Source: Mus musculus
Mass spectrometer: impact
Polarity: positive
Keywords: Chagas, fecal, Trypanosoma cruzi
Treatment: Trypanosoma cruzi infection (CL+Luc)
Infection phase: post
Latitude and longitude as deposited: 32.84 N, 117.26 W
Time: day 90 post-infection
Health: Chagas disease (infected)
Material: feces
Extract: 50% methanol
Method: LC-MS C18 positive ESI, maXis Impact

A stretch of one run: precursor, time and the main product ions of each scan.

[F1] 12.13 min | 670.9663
strong (>30%): 117.096 175.137 439.285 446.294 447.295 467.312 468.306 482.318 490.313 497.327 511.341 519.341 525.349 669.435

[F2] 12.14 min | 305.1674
strong (>30%): 91.059 212.242 303.142

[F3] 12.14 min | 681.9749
strong (>30%): 117.095 175.137 380.251 409.270 417.263 431.282 438.294 447.288 467.317 489.325 496.334 504.328 554.380 679.461

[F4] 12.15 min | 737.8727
strong (>30%): 117.096 175.137 233.178 389.253 409.269 438.292 447.296 467.313 496.335 505.338 525.354 563.380 621.422 679.464

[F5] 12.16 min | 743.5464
strong (>30%): 117.095 380.249 389.253 409.270 438.291 447.294 467.312 496.332 505.338 525.353 563.378 621.420 679.460 737.503

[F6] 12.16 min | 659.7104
strong (>30%): 117.097 175.138 388.247 417.268 460.305 467.312 497.328 518.347 525.353 540.354 554.370 621.416 656.197 656.437

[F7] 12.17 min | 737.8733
strong (>30%): 117.096 175.138 233.178 380.249 389.253 409.270 438.291 447.294 467.312 496.333 505.336 563.376 621.419 679.459

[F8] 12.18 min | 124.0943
strong (>30%): 124.092
medium (5-30%): 79.061 83.066 105.048 106.071 107.065 121.093 122.100
weak (<5%): 120.086

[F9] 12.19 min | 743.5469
strong (>30%): 380.248 389.252 409.269 438.290 447.295 467.310 496.332 505.336 525.353 554.373 563.379 621.420 679.462 737.502

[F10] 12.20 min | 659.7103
strong (>30%): 117.096 133.093 175.137 226.954 320.866 409.272 438.291 446.288 496.336 497.331 504.329 511.335 621.425 656.193

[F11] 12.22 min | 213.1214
strong (>30%): 146.087 172.093 173.100
medium (5-30%): 107.066 145.080

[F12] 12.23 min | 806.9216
strong (>30%): 87.050 99.087 115.081 117.096 157.127 175.136 226.956 233.179 405.248 438.291 447.295 467.313 504.329 737.508
